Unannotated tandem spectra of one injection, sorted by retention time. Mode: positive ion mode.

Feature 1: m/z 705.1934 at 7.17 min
198.863;17
251.874;11
291.940;12
291.976;14
295.026;12
299.085;14
300.077;19
334.844;12
355.080;25
429.090;15
438.698;12
507.820;11
569.382;15
570.394;11
641.802;12
644.018;16
703.373;12
705.185;100

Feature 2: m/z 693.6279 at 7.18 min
80.945;37
191.001;32
344.039;40
347.006;49
413.741;27
493.891;40
527.953;27
537.859;34
569.390;35
570.379;31
580.108;38
583.887;32
588.005;29
593.879;27
634.140;28
675.604;100
677.604;27
690.191;32

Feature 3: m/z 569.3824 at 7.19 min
80.950;7
90.974;11
173.987;11
196.869;7
206.892;9
253.980;6
311.972;8
335.279;10
345.148;10
400.175;7
404.120;7
436.310;7
438.778;9
457.196;7
457.262;14
549.576;7
567.378;8
569.387;100

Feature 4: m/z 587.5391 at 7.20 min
80.945;48
111.033;49
169.909;54
185.002;100
243.849;56
256.834;61
374.929;59
410.119;49
430.766;64
464.954;52
497.274;70
516.173;72
526.042;51
584.294;51
585.365;52
585.471;87
585.517;49
585.627;70

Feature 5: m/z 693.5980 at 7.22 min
76.997;38
80.947;29
90.975;29
188.997;36
196.857;37
304.990;28
313.932;34
386.686;34
451.220;50
453.844;32
489.289;32
493.733;43
525.467;39
569.362;34
675.603;100
676.599;35
690.161;32
691.191;48

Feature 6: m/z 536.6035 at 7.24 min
158.966;4
196.868;2
216.920;3
223.026;4
243.951;2
275.809;3
280.894;3
282.279;5
291.157;2
300.309;2
325.066;3
385.230;3
471.816;3
477.204;3
489.822;5
515.238;3
533.339;3
536.612;100

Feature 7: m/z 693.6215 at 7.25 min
124.082;36
156.986;28
172.978;29
176.036;29
216.920;44
252.972;36
276.878;30
283.847;29
350.941;27
372.740;27
378.192;32
398.930;27
405.155;30
527.836;29
618.436;27
675.606;100
676.606;70
677.620;37

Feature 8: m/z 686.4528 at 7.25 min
145.189;12
157.003;11
167.057;14
208.048;17
208.891;20
209.911;12
239.094;15
252.969;13
347.144;15
371.098;11
440.156;14
484.905;15
496.972;14
545.381;12
610.035;12
683.394;14
684.277;19
686.446;100

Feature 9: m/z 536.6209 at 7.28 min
80.947;60
119.955;36
136.047;51
140.908;47
198.859;54
206.896;41
272.792;40
282.099;47
282.276;85
283.844;64
330.744;40
332.875;39
364.874;37
366.199;36
471.782;60
489.806;100
498.971;38
534.430;39

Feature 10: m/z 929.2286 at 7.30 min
232.895;7
287.007;7
291.217;8
321.824;7
372.101;12
373.095;13
405.876;8
429.089;10
446.116;13
447.126;7
450.840;6
559.538;7
570.677;9
580.280;7
666.128;7
669.714;7
900.163;7
929.227;100

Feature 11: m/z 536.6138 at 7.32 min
80.946;4
90.973;2
158.966;5
172.867;3
184.974;3
196.865;2
252.879;3
281.849;3
282.281;4
284.331;3
337.808;3
366.845;3
381.003;4
505.214;3
534.550;3
534.594;3
534.627;4
536.613;100

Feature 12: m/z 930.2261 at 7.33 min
80.947;11
241.095;9
358.057;14
361.047;9
364.819;11
445.129;10
446.082;11
447.132;12
463.039;10
468.999;10
531.722;12
674.845;10
845.886;10
888.113;10
923.416;11
926.481;10
927.267;14
930.234;100

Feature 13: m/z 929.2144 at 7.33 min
107.969;7
244.832;6
254.834;11
309.210;6
355.070;18
360.040;11
371.108;6
396.719;7
400.092;7
434.081;7
523.280;6
563.752;9
584.924;6
707.774;6
759.844;7
766.945;6
808.966;6
929.224;100

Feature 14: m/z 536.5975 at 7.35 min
82.943;58
216.918;32
234.154;29
261.105;42
266.850;37
281.883;32
282.319;56
283.775;40
284.332;100
364.800;30
380.997;32
389.045;42
391.035;31
412.030;32
446.271;42
471.805;38
489.806;62
490.816;30

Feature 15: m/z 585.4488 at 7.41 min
158.960;20
170.043;19
188.988;20
206.892;18
216.925;16
248.883;21
268.962;21
279.906;28
281.839;17
344.886;17
383.931;25
385.061;17
470.905;18
487.732;18
576.295;19
582.515;18
583.418;21
585.449;100

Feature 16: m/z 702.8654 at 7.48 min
158.965;38
188.215;6
200.954;9
226.952;100
227.953;8
245.897;8
262.911;8
291.902;9
324.309;7
362.929;30
400.851;6
420.874;7
428.865;6
430.915;25
436.270;6
504.866;8
566.889;13
576.327;7

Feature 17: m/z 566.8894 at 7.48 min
90.975;26
157.003;11
158.961;38
226.953;100
227.959;6
282.282;19
294.946;14
305.985;6
309.323;8
312.323;9
362.927;63
398.156;7
430.917;36
431.742;9
431.922;6
564.587;10
564.641;11
565.372;6

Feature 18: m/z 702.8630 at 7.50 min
90.980;10
155.846;8
158.962;33
160.968;6
216.913;7
218.915;5
226.952;100
291.899;6
294.930;5
297.886;5
362.935;19
427.778;5
428.894;5
430.912;60
431.001;6
498.915;9
566.893;8
633.289;6

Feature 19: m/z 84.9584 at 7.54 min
78.999;10
84.959;100

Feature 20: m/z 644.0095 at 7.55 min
102.069;13
188.919;7
214.921;16
230.889;5
240.123;8
247.912;7
250.935;7
290.918;7
319.843;5
471.041;7
476.836;6
487.758;5
576.825;5
589.728;9
601.574;9
625.958;5
640.669;6
644.010;100

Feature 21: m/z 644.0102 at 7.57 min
143.877;7
144.992;6
214.914;7
229.896;8
236.885;6
244.977;7
290.916;6
338.884;6
360.735;5
365.787;8
481.945;10
542.654;9
560.014;8
576.003;5
585.727;5
602.019;6
634.340;8
644.015;100

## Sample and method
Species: Homo sapiens
Mass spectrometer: maXis
Sample: run type: standard
Data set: DrugMetabolism
Tags: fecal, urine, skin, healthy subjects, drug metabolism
